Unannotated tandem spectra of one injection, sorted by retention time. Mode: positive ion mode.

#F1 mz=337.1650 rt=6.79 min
(337.1638, 999)|(319.1541, 625)|(273.1489, 583)|(259.1333, 437)|(291.1592, 428)|(301.1798, 415)|(245.1538, 411)|(217.1227, 350)|(301.1435, 331)|(175.1121, 330)

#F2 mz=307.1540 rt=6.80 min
(307.1529, 999)|(289.1432, 291)|(151.0757, 267)|(289.1795, 225)|(243.1378, 220)|(187.1121, 216)|(159.1172, 207)|(261.1480, 194)|(229.1231, 193)|(107.0857, 189)

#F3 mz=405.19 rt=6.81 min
(405.1899, 999)|(387.1813, 254)|(341.1755, 176)|(369.1683, 147)|(109.0651, 142)|(359.1860, 142)|(327.1591, 134)|(157.1011, 132)|(93.0699, 129)|(183.1175, 122)

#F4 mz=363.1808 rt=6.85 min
(363.1799, 999)|(345.1702, 573)|(299.1644, 419)|(327.1593, 383)|(317.1751, 315)|(285.1490, 279)|(157.1013, 273)|(109.0648, 225)|(257.1524, 222)|(145.1015, 222)

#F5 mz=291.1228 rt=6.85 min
(121.0286, 999)|(217.0864, 263)|(245.1174, 260)|(135.0806, 235)|(231.1019, 194)|(123.0442, 188)|(213.0914, 182)|(259.0964, 181)|(189.0913, 115)|(171.0806, 101)

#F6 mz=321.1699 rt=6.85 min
(321.1694, 999)|(123.0806, 645)|(303.1594, 588)|(285.1488, 585)|(243.1382, 456)|(137.0964, 415)|(261.1489, 396)|(201.1278, 364)|(257.1541, 338)|(173.1329, 281)

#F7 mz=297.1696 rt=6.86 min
(223.1332, 999)|(177.1275, 185)|(205.1226, 156)|(237.1483, 141)|(297.1688, 135)|(181.1224, 124)|(279.1594, 108)|(135.1169, 93)|(107.0857, 88)|(121.1014, 86)

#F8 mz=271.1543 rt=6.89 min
(169.0863, 999)|(111.0807, 460)|(193.1226, 410)|(253.1436, 320)|(221.1180, 320)|(211.1332, 256)|(165.1276, 247)|(175.1122, 240)|(85.0651, 223)|(119.0858, 185)

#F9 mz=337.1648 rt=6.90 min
(337.1641, 999)|(319.1544, 634)|(273.1488, 593)|(259.1336, 394)|(291.1591, 369)|(301.1440, 343)|(171.1173, 339)|(107.0856, 330)|(133.1015, 325)|(231.1380, 322)

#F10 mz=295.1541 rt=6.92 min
(295.1531, 999)|(277.1436, 767)|(231.1387, 737)|(217.1232, 577)|(121.1013, 552)|(259.1332, 514)|(175.1119, 489)|(189.1277, 401)|(119.0858, 392)|(249.1484, 385)

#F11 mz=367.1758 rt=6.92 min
(367.1726, 999)|(349.1647, 875)|(303.1590, 611)|(289.1438, 575)|(243.1380, 542)|(107.0856, 537)|(229.1227, 532)|(350.1682, 492)|(271.1333, 479)|(93.0699, 474)

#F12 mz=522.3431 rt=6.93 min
(522.3433, 999)|(110.0966, 420)|(504.3333, 169)|(434.3272, 142)|(416.3176, 59)|(486.3203, 42)|(93.0700, 40)|(109.0649, 31)|(161.0967, 27)|(157.1012, 27)

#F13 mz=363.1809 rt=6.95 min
(363.1799, 999)|(345.1700, 545)|(299.1642, 385)|(317.1753, 332)|(285.1487, 274)|(327.1591, 272)|(281.1538, 217)|(161.0961, 210)|(145.1011, 199)|(271.1687, 188)

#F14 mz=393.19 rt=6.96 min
(393.1900, 999)|(375.1811, 368)|(329.1753, 318)|(357.1700, 310)|(297.1487, 266)|(107.0857, 239)|(119.0857, 236)|(315.1592, 234)|(145.1013, 218)|(93.0702, 215)

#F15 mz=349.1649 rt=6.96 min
(349.1635, 999)|(331.1543, 519)|(285.1223, 506)|(331.1911, 405)|(313.1432, 354)|(285.1499, 350)|(317.1459, 315)|(257.1273, 308)|(303.1592, 298)|(313.1798, 284)

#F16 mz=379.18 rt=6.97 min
(361.1637, 999)|(315.1592, 795)|(301.1438, 650)|(171.1175, 608)|(343.1546, 606)|(297.1493, 586)|(145.1016, 578)|(157.1015, 577)|(173.0962, 575)|(269.1539, 572)

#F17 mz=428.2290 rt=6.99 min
(393.1957, 999)|(375.1812, 811)|(361.1651, 726)|(393.1448, 632)|(379.1772, 557)|(347.1860, 550)|(329.1756, 533)|(315.1592, 519)|(411.1573, 484)|(333.1697, 480)

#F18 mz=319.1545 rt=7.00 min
(319.1534, 999)|(301.1435, 664)|(255.1384, 420)|(241.1227, 314)|(301.1801, 310)|(213.1278, 300)|(259.1333, 291)|(273.1490, 291)|(237.1107, 289)|(171.1174, 252)

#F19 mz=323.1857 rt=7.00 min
(209.0812, 999)|(323.1865, 779)|(247.1334, 332)|(265.1436, 278)|(249.1124, 256)|(305.1751, 196)|(207.1018, 184)|(191.0707, 153)|(163.0755, 111)|(125.0600, 111)

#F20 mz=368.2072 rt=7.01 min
(287.1642, 999)|(333.1699, 713)|(351.1812, 192)|(368.2119, 190)|(101.0599, 142)|(315.1591, 137)|(305.1746, 96)|(259.1697, 77)|(351.1431, 71)|(319.1542, 69)

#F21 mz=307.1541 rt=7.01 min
(307.1534, 999)|(151.0756, 733)|(289.1799, 658)|(289.1434, 551)|(119.0856, 476)|(229.1227, 420)|(159.1172, 410)|(145.1013, 389)|(271.1685, 373)|(247.1330, 350)

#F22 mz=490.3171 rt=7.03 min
(490.3170, 999)|(110.0966, 684)|(472.3069, 399)|(416.3173, 83)|(93.0700, 59)|(107.0857, 46)|(161.0969, 38)|(135.0808, 38)|(81.0702, 37)|(95.0492, 33)

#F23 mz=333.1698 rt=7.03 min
(333.1693, 999)|(287.1644, 619)|(315.1594, 374)|(269.1541, 299)|(157.1014, 209)|(107.0857, 198)|(119.0858, 193)|(171.1174, 193)|(255.1387, 184)|(297.1489, 176)

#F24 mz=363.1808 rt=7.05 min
(363.1800, 999)|(299.1643, 439)|(345.1698, 438)|(317.1754, 350)|(327.1594, 257)|(285.1494, 236)|(281.1535, 224)|(271.1697, 192)|(225.1281, 182)|(107.0857, 180)

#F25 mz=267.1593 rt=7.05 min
(267.1590, 999)|(249.1489, 935)|(119.0858, 593)|(191.1435, 568)|(133.1014, 558)|(231.1385, 524)|(221.1533, 504)|(161.0964, 496)|(189.1276, 490)|(175.1121, 465)

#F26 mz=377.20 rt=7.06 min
(377.1960, 999)|(359.1878, 368)|(359.1456, 263)|(331.1541, 261)|(313.1807, 232)|(341.1750, 221)|(299.1280, 207)|(331.1918, 196)|(109.0650, 190)|(299.1646, 188)

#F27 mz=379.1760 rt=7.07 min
(379.1742, 999)|(361.1631, 397)|(343.1544, 343)|(315.1594, 315)|(173.0962, 303)|(361.2032, 280)|(301.1434, 271)|(273.1487, 267)|(107.0856, 259)|(157.1019, 251)

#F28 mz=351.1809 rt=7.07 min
(101.0600, 999)|(351.1799, 521)|(333.1698, 394)|(287.1644, 288)|(315.1593, 255)|(273.1486, 216)|(145.1012, 203)|(107.0859, 198)|(305.1749, 192)|(227.1438, 192)

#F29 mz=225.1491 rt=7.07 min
(109.1014, 999)|(225.1490, 305)|(149.0964, 285)|(147.1171, 195)|(207.1384, 169)|(121.1014, 166)|(189.1278, 152)|(107.0857, 128)|(165.1278, 121)|(95.0857, 97)

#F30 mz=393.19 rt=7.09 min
(393.1896, 999)|(375.1804, 349)|(145.1017, 284)|(315.1582, 284)|(357.1704, 270)|(297.1485, 255)|(329.1754, 236)|(109.0649, 226)|(107.0857, 221)|(157.1014, 221)

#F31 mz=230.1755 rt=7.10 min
(198.1491, 999)|(170.1542, 832)|(88.1123, 181)|(111.0442, 66)|(85.0650, 42)

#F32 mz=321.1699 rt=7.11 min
(321.1693, 999)|(303.1592, 437)|(257.1536, 290)|(275.1649, 229)|(85.0287, 226)|(243.1384, 217)|(285.1487, 207)|(95.0858, 181)|(119.0859, 178)|(145.1015, 176)

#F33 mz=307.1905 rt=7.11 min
(151.0756, 999)|(207.1382, 418)|(189.1277, 281)|(307.1900, 264)|(123.0806, 132)|(289.1799, 126)|(109.0650, 89)|(119.0858, 85)|(289.1440, 78)|(145.1014, 74)

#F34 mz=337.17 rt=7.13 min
(319.1540, 999)|(235.1333, 987)|(273.1490, 684)|(259.1333, 651)|(231.1387, 586)|(151.0758, 584)|(119.0858, 579)|(245.1541, 563)|(171.1169, 554)|(291.1590, 554)

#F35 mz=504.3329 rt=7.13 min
(504.3331, 999)|(110.0966, 968)|(486.3223, 335)|(430.3322, 72)|(93.0700, 54)|(109.0651, 39)

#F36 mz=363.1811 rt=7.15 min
(363.1822, 999)|(345.1700, 422)|(317.1753, 394)|(299.1644, 378)|(327.1595, 229)|(285.1487, 221)|(271.1693, 216)|(257.1539, 207)|(281.1537, 182)|(109.0651, 172)

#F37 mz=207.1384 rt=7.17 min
(207.1382, 999)|(151.0757, 683)|(165.1277, 618)|(189.1277, 592)|(109.1014, 572)|(147.1171, 553)|(149.0965, 374)|(107.0857, 323)|(161.1327, 270)|(119.0858, 265)

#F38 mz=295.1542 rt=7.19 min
(295.1542, 999)|(277.1438, 792)|(217.1231, 782)|(175.1120, 730)|(235.1327, 662)|(231.1385, 626)|(119.0858, 587)|(189.1270, 562)|(107.0858, 550)|(133.1015, 527)

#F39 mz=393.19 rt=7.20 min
(393.1898, 999)|(375.1811, 493)|(329.1755, 306)|(107.0856, 274)|(255.1384, 271)|(357.1697, 260)|(269.1541, 259)|(315.1595, 255)|(95.0493, 251)|(171.1175, 249)

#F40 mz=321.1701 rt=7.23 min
(321.1692, 999)|(303.1594, 625)|(257.1541, 349)|(275.1646, 339)|(243.1381, 294)|(107.0858, 254)|(261.1488, 242)|(285.1488, 236)|(133.1013, 233)|(119.0859, 225)

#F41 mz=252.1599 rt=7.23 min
(220.1337, 999)|(149.0600, 801)|(179.0706, 208)|(178.1225, 97)|(235.1327, 86)|(192.1402, 75)|(234.1535, 72)|(189.1285, 60)|(208.0776, 52)|(217.1241, 45)

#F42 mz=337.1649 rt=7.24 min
(337.1630, 999)|(319.1543, 241)|(319.1906, 164)|(273.1494, 163)|(235.1324, 156)|(119.0859, 153)|(231.1384, 151)|(133.1015, 141)|(171.1171, 139)|(259.1335, 137)

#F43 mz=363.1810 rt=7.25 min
(363.1795, 999)|(345.1704, 547)|(299.1642, 320)|(327.1591, 303)|(317.1756, 279)|(257.1543, 262)|(285.1490, 246)|(271.1696, 218)|(107.0857, 207)|(281.1539, 193)

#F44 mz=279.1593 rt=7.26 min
(279.1589, 999)|(261.1489, 701)|(219.1380, 452)|(201.1276, 377)|(233.1541, 374)|(173.1329, 364)|(145.1015, 362)|(159.1170, 351)|(173.0967, 334)|(135.0807, 318)

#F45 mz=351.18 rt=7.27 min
(351.1801, 999)|(333.1702, 724)|(287.1648, 580)|(315.1593, 543)|(107.0856, 477)|(319.1249, 460)|(273.1491, 431)|(159.1171, 397)|(113.0963, 389)|(119.0857, 388)

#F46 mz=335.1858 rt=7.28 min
(335.1849, 999)|(317.1753, 688)|(271.1698, 488)|(299.1645, 385)|(107.0857, 328)|(119.0860, 309)|(257.1539, 290)|(145.1012, 278)|(257.1182, 271)|(159.1172, 270)

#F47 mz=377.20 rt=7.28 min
(377.1957, 999)|(359.1856, 439)|(313.1800, 273)|(107.0856, 249)|(299.1643, 215)|(145.1014, 201)|(239.1441, 199)|(359.1485, 198)|(341.1757, 195)|(119.0858, 195)

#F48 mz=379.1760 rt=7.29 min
(379.1735, 999)|(361.1624, 457)|(315.1596, 376)|(301.1439, 360)|(343.1913, 313)|(107.0857, 312)|(81.0701, 310)|(333.1697, 301)|(119.0856, 296)|(157.1014, 291)

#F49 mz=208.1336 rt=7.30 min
(208.1336, 999)|(135.0443, 814)|(84.9599, 318)|(143.9972, 114)|(100.0759, 105)|(102.9704, 60)|(125.9865, 55)

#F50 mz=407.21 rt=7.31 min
(407.2064, 999)|(389.1991, 310)|(371.1865, 277)|(389.1505, 242)|(107.0858, 202)|(311.1649, 195)|(93.0700, 194)|(95.0856, 194)|(171.1176, 194)|(109.0651, 194)

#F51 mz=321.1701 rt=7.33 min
(321.1693, 999)|(303.1593, 486)|(243.1386, 336)|(257.1546, 322)|(275.1645, 296)|(261.1487, 293)|(133.1014, 290)|(107.0858, 265)|(159.1171, 247)|(145.1016, 233)

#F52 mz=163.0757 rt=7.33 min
(105.0337, 999)|(163.0757, 369)|(145.0651, 46)

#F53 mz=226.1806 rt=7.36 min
(226.1806, 999)|(180.1750, 768)|(163.1484, 347)|(81.0702, 268)|(83.0858, 239)|(95.0857, 225)|(107.0857, 192)|(121.1014, 177)|(97.1014, 156)|(181.1590, 121)

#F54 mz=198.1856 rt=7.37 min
(198.1852, 999)|(163.1489, 775)|(83.0857, 637)|(97.1016, 626)|(181.1587, 583)|(170.1546, 580)|(121.1015, 439)|(107.0855, 428)|(81.0701, 326)|(93.0700, 317)

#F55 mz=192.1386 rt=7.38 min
(192.1386, 999)|(119.0494, 748)|(100.0758, 150)

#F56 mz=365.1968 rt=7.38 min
(365.1956, 999)|(347.1854, 597)|(329.1751, 406)|(301.1801, 376)|(287.1644, 305)|(107.0856, 291)|(119.0856, 265)|(269.1539, 264)|(133.1014, 250)|(157.1014, 247)

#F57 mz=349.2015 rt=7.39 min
(349.2008, 999)|(331.1536, 438)|(331.1913, 405)|(107.0857, 290)|(285.1490, 286)|(303.1592, 281)|(271.1333, 261)|(157.1016, 238)|(229.1230, 235)|(285.1848, 226)

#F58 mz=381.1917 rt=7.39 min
(381.1911, 999)|(363.1811, 662)|(303.1593, 537)|(119.0856, 520)|(345.1701, 515)|(346.1739, 510)|(364.1831, 505)|(133.1016, 442)|(145.1013, 414)|(299.1640, 404)

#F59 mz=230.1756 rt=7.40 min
(198.1491, 999)|(135.1170, 351)|(153.1276, 218)|(152.1437, 178)|(107.0857, 77)|(163.1120, 75)|(97.0649, 66)|(180.1385, 66)|(170.1542, 62)|(93.0700, 59)

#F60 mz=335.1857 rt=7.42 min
(335.1851, 999)|(317.1757, 483)|(271.1700, 368)|(119.0857, 326)|(317.1389, 299)|(299.1646, 282)|(145.1015, 275)|(243.1382, 256)|(257.1547, 251)|(289.1801, 245)

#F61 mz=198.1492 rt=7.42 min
(198.1492, 999)|(135.1170, 798)|(152.1437, 756)|(153.1277, 376)|(107.0857, 309)|(93.0701, 246)|(97.0650, 207)|(170.1543, 195)|(81.0701, 180)|(95.0856, 159)

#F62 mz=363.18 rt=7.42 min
(363.1791, 999)|(345.1703, 417)|(299.1645, 234)|(317.1754, 206)|(327.1594, 202)|(285.1489, 187)|(133.1018, 159)|(171.1166, 158)|(271.1699, 157)|(119.0857, 156)

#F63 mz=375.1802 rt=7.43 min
(375.1792, 999)|(357.1698, 168)|(311.1646, 100)|(145.1019, 99)|(329.1755, 94)|(105.0701, 89)|(357.2073, 88)|(157.1018, 83)|(119.0861, 79)|(95.0856, 79)

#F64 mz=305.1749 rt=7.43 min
(305.1746, 999)|(287.1646, 453)|(203.1067, 225)|(157.1017, 216)|(245.1543, 199)|(185.1327, 188)|(269.1540, 177)|(201.1269, 175)|(109.0651, 169)|(241.1598, 167)

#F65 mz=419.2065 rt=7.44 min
(419.2072, 999)|(109.0650, 293)|(157.1023, 205)|(355.1918, 198)|(119.0861, 194)|(173.1337, 188)|(95.0497, 186)|(105.0704, 182)|(135.0814, 182)|(107.0861, 181)

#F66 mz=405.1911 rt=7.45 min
(405.1893, 999)|(107.0857, 239)|(387.1774, 217)|(182.1264, 180)|(119.0861, 179)|(93.0700, 171)|(81.0701, 164)|(121.1015, 163)|(373.1632, 162)|(105.0702, 160)

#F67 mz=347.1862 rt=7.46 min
(347.1852, 999)|(329.1751, 414)|(301.1801, 270)|(283.1694, 232)|(311.1645, 175)|(107.0855, 170)|(119.0856, 154)|(241.1232, 153)|(199.1121, 150)|(269.1537, 149)

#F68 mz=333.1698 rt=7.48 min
(333.1689, 999)|(315.1593, 367)|(107.0858, 232)|(315.1956, 221)|(269.1540, 216)|(145.1016, 207)|(171.1171, 187)|(95.0856, 185)|(287.1647, 180)|(159.1175, 179)

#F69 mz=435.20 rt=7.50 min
(435.2041, 999)|(417.1844, 297)|(157.1016, 247)|(105.0701, 239)|(203.1068, 235)|(145.1014, 230)|(109.0649, 228)|(81.0701, 225)|(107.0857, 224)|(121.1013, 216)

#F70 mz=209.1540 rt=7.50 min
(209.1540, 999)|(149.0964, 203)|(93.0701, 195)|(149.1328, 189)|(107.0857, 182)|(121.1014, 174)|(181.1590, 140)|(191.1434, 115)|(163.0580, 93)|(165.0913, 84)

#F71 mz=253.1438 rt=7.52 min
(235.1332, 999)|(207.1386, 855)|(253.1440, 606)|(221.1180, 479)|(175.1121, 474)|(133.1015, 440)|(193.1230, 438)|(119.0858, 408)|(147.1172, 405)|(107.0857, 404)

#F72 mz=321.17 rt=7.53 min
(321.1686, 999)|(303.1583, 480)|(275.1640, 307)|(243.1385, 302)|(257.1537, 280)|(145.1013, 247)|(119.0857, 246)|(133.1014, 245)|(159.1171, 237)|(215.1079, 233)

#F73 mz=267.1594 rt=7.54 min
(249.1488, 999)|(267.1589, 346)|(203.1433, 272)|(221.1540, 260)|(119.0857, 213)|(171.1170, 184)|(189.1280, 180)|(235.1330, 178)|(217.1223, 174)|(163.1120, 173)

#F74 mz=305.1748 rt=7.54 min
(305.1745, 999)|(287.1643, 427)|(259.1694, 226)|(159.1174, 174)|(171.1171, 166)|(245.1541, 165)|(157.1014, 160)|(269.1542, 159)|(241.1589, 152)|(199.1122, 150)

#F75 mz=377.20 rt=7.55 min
(377.1955, 999)|(359.1868, 449)|(145.1017, 246)|(313.1807, 211)|(157.1019, 208)|(299.1642, 207)|(171.1170, 201)|(183.1175, 191)|(211.1483, 184)|(271.1694, 183)

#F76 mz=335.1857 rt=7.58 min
(335.1848, 999)|(317.1753, 665)|(271.1697, 447)|(119.0860, 380)|(257.1541, 366)|(145.1014, 344)|(107.0858, 337)|(299.1642, 320)|(173.1326, 312)|(171.1170, 311)

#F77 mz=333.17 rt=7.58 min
(333.1688, 999)|(315.1590, 351)|(315.1967, 327)|(287.1643, 294)|(269.1540, 285)|(107.0858, 273)|(145.1015, 227)|(159.1172, 223)|(157.1013, 220)|(119.0857, 217)

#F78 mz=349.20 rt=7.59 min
(349.2009, 999)|(331.1908, 452)|(331.1539, 376)|(107.0859, 308)|(285.1492, 290)|(95.0857, 288)|(109.0649, 281)|(303.1597, 275)|(119.0857, 265)|(285.1849, 265)

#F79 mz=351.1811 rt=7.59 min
(351.1792, 999)|(333.1698, 503)|(287.1645, 393)|(315.1589, 361)|(273.1494, 333)|(157.1016, 322)|(159.1171, 316)|(145.1012, 310)|(171.1167, 310)|(245.1544, 298)

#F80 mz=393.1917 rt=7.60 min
(393.1889, 999)|(375.1768, 224)|(107.0856, 215)|(361.1647, 206)|(315.1593, 201)|(329.1754, 200)|(357.1702, 198)|(133.1012, 190)|(171.1171, 190)|(109.0651, 185)

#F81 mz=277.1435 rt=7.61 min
(277.1433, 999)|(245.1176, 797)|(217.1227, 360)|(231.1384, 360)|(149.0602, 340)|(259.1336, 322)|(203.1065, 250)|(199.1119, 245)|(177.0914, 234)|(131.0859, 232)

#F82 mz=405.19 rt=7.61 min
(405.1892, 999)|(387.1774, 181)|(107.0857, 156)|(133.1014, 131)|(95.0856, 127)|(121.1014, 125)|(173.0967, 120)|(369.1690, 118)|(119.0858, 116)|(109.0651, 116)

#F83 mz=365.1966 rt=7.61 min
(365.1956, 999)|(347.1861, 784)|(277.1802, 721)|(231.1748, 473)|(259.1697, 422)|(301.1803, 401)|(219.1382, 372)|(125.0600, 368)|(329.1754, 339)|(283.1696, 320)

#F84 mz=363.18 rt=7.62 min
(363.1794, 999)|(345.1703, 460)|(327.1595, 269)|(285.1490, 269)|(299.1642, 250)|(157.1015, 237)|(271.1700, 233)|(345.2066, 231)|(107.0856, 215)|(317.1750, 206)

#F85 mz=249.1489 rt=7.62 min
(95.0494, 999)|(249.1485, 322)|(111.0807, 117)|(207.1383, 93)|(153.0914, 85)|(83.0858, 77)|(231.1382, 64)|(107.0858, 59)|(232.0762, 55)|(189.1279, 53)

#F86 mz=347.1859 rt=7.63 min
(347.1852, 999)|(329.1752, 485)|(301.1801, 310)|(283.1694, 247)|(287.1646, 204)|(269.1543, 190)|(121.1014, 181)|(119.0858, 180)|(157.1015, 171)|(171.1172, 170)

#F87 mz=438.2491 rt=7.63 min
(420.2392, 999)|(438.2542, 558)|(403.1685, 280)|(114.0553, 247)|(206.1176, 191)|(421.1794, 188)|(403.2137, 182)|(385.2042, 157)|(107.0858, 142)|(357.1708, 137)

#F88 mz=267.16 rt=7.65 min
(267.1597, 999)|(235.1333, 844)|(207.1382, 821)|(217.1227, 501)|(249.1487, 448)|(189.1277, 410)|(97.0650, 379)|(193.1226, 321)|(161.0966, 303)|(107.0858, 292)

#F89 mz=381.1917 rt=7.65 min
(381.1914, 999)|(363.1810, 515)|(303.1588, 475)|(145.1016, 461)|(119.0855, 445)|(109.0649, 435)|(81.0701, 421)|(317.1752, 414)|(345.1691, 414)|(171.1171, 403)

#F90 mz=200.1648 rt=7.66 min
(81.0702, 999)|(95.0857, 973)|(147.1171, 604)|(85.0650, 525)|(165.1278, 418)|(183.1383, 208)|(123.1170, 162)|(119.0858, 143)|(105.0701, 136)|(121.1014, 129)

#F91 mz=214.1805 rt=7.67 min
(214.1804, 999)|(81.0702, 357)|(147.1172, 320)|(182.1544, 230)|(95.0857, 174)|(119.0858, 157)|(197.1542, 150)|(165.1279, 139)|(105.0702, 137)|(91.0545, 121)

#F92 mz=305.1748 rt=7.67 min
(305.1740, 999)|(287.1645, 713)|(259.1696, 347)|(171.1171, 316)|(145.1015, 288)|(245.1539, 280)|(157.1018, 267)|(227.1439, 263)|(241.1599, 226)|(189.1281, 222)

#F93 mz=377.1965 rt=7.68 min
(377.1951, 999)|(359.1860, 265)|(119.0858, 210)|(341.1755, 187)|(171.1174, 179)|(299.1648, 177)|(157.1020, 174)|(95.0857, 172)|(313.1799, 164)|(281.1535, 156)

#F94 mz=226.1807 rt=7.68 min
(81.0702, 999)|(95.0857, 895)|(173.1329, 817)|(107.0858, 466)|(131.0859, 400)|(93.0701, 352)|(209.1541, 328)|(163.1486, 315)|(121.1014, 286)|(79.0546, 226)

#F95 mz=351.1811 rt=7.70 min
(351.1792, 999)|(333.1695, 501)|(333.2064, 474)|(273.1490, 462)|(287.1644, 424)|(315.1593, 393)|(107.0859, 348)|(121.1014, 348)|(159.1174, 333)|(145.1017, 312)

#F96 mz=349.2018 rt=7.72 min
(331.1908, 999)|(349.2014, 751)|(313.1797, 338)|(331.1534, 290)|(107.0856, 278)|(243.1383, 278)|(285.1851, 256)|(119.0857, 254)|(303.1591, 240)|(159.1169, 236)

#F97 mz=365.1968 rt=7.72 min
(365.1956, 999)|(347.1857, 594)|(329.1753, 444)|(95.0859, 422)|(119.0858, 399)|(301.1807, 396)|(159.1170, 394)|(171.1175, 394)|(145.1016, 393)|(287.1644, 386)

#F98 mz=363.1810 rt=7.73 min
(363.1794, 999)|(345.1700, 590)|(299.1641, 312)|(327.1595, 256)|(271.1694, 227)|(317.1735, 220)|(107.0857, 207)|(183.1171, 205)|(285.1487, 189)|(93.0700, 182)

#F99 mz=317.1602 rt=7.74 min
(299.1642, 999)|(243.1203, 909)|(141.0550, 777)|(271.1696, 686)|(187.0607, 636)|(299.2007, 474)|(159.1175, 465)|(157.1017, 450)|(81.0701, 441)|(107.0855, 426)

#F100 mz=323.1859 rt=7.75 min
(323.1866, 999)|(305.1748, 790)|(287.1645, 637)|(259.1695, 507)|(119.0857, 505)|(245.1549, 446)|(161.0961, 435)|(121.1015, 424)|(231.1383, 424)|(107.0857, 411)

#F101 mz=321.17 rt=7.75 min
(321.1696, 999)|(303.1594, 572)|(119.0859, 305)|(275.1646, 302)|(215.1433, 299)|(257.1543, 295)|(243.1382, 293)|(285.1488, 291)|(261.1489, 285)|(159.1173, 277)

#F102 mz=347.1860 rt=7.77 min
(347.1850, 999)|(329.1750, 357)|(283.1697, 258)|(301.1804, 245)|(311.1642, 185)|(269.1541, 179)|(255.1386, 157)|(171.1171, 156)|(157.1021, 152)|(185.1331, 151)

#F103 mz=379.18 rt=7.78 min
(361.1638, 999)|(119.0861, 866)|(135.0806, 858)|(173.0961, 835)|(145.1017, 830)|(95.0855, 784)|(361.2027, 780)|(123.0806, 754)|(107.0856, 751)|(133.1015, 749)

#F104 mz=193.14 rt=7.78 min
(193.1418, 999)|(120.0526, 923)|(119.0493, 507)|(100.0757, 48)

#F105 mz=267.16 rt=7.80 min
(207.1384, 999)|(235.1330, 957)|(267.1601, 902)|(217.1228, 522)|(249.1485, 379)|(193.1229, 378)|(189.1276, 356)|(97.0650, 298)|(175.1120, 234)|(147.1172, 232)

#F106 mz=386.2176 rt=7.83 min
(224.1651, 999)|(206.1544, 552)|(294.1709, 114)|(164.1074, 99)|(337.1648, 90)|(351.1808, 85)|(368.2614, 66)|(103.0391, 64)|(319.1548, 61)|(107.0857, 59)

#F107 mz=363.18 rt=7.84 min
(363.1790, 999)|(345.1706, 317)|(299.1643, 269)|(271.1693, 235)|(317.1750, 226)|(285.1488, 212)|(257.1549, 208)|(157.1014, 206)|(119.0858, 200)|(345.2068, 198)

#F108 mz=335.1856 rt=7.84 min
(335.1847, 999)|(317.1751, 575)|(271.1694, 359)|(107.0858, 350)|(119.0858, 340)|(317.1385, 335)|(121.1017, 333)|(299.1646, 319)|(145.1014, 303)|(133.1014, 299)

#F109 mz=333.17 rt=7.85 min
(333.1684, 999)|(287.1642, 460)|(315.1587, 316)|(109.0285, 273)|(315.1959, 246)|(269.1537, 212)|(107.0855, 177)|(119.0857, 171)|(149.0963, 164)|(157.1014, 163)

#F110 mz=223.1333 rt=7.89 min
(223.1334, 999)|(107.0857, 840)|(109.1014, 824)|(163.1120, 590)|(177.0737, 528)|(181.1225, 454)|(125.0963, 439)|(205.1229, 422)|(145.1014, 371)|(121.1012, 366)

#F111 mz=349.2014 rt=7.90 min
(349.2021, 999)|(331.1912, 617)|(313.1808, 360)|(271.1699, 353)|(119.0856, 320)|(133.1013, 317)|(145.1013, 296)|(331.1544, 293)|(285.1855, 279)|(107.0857, 277)

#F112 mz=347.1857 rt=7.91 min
(347.1837, 999)|(329.1747, 346)|(301.1795, 221)|(269.1537, 196)|(283.1692, 195)|(287.1642, 184)|(311.1638, 167)|(145.1010, 165)|(171.1170, 160)|(81.0704, 158)

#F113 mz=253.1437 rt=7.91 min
(85.0650, 999)|(107.0857, 987)|(159.1171, 790)|(235.1693, 677)|(119.0858, 657)|(253.1441, 603)|(133.1013, 597)|(207.1383, 584)|(113.0599, 550)|(199.1483, 547)

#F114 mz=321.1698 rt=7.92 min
(321.1696, 999)|(303.1588, 390)|(243.1377, 312)|(303.1957, 308)|(257.1541, 306)|(109.0650, 285)|(275.1648, 269)|(145.1017, 267)|(107.0857, 252)|(81.0702, 245)

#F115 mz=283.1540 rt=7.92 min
(125.0962, 999)|(223.1331, 698)|(107.0856, 430)|(181.1225, 418)|(149.0599, 288)|(205.1226, 264)|(141.0547, 235)|(85.0286, 209)|(83.0857, 180)|(139.0755, 150)

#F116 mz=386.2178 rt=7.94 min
(224.1649, 999)|(206.1542, 806)|(164.1072, 123)|(294.1699, 113)|(103.0390, 52)

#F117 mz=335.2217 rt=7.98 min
(317.2115, 999)|(299.2004, 585)|(335.2221, 460)|(305.2113, 437)|(219.1381, 397)|(173.1327, 371)|(205.1227, 364)|(95.0857, 342)|(159.1169, 314)|(317.1750, 302)

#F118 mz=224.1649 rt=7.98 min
(224.1649, 999)|(206.1542, 674)|(164.1071, 224)|(178.1226, 43)|(152.1072, 40)|(163.0993, 36)|(150.0914, 31)

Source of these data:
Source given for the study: environmental samples
MS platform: Q Exactive
Sample: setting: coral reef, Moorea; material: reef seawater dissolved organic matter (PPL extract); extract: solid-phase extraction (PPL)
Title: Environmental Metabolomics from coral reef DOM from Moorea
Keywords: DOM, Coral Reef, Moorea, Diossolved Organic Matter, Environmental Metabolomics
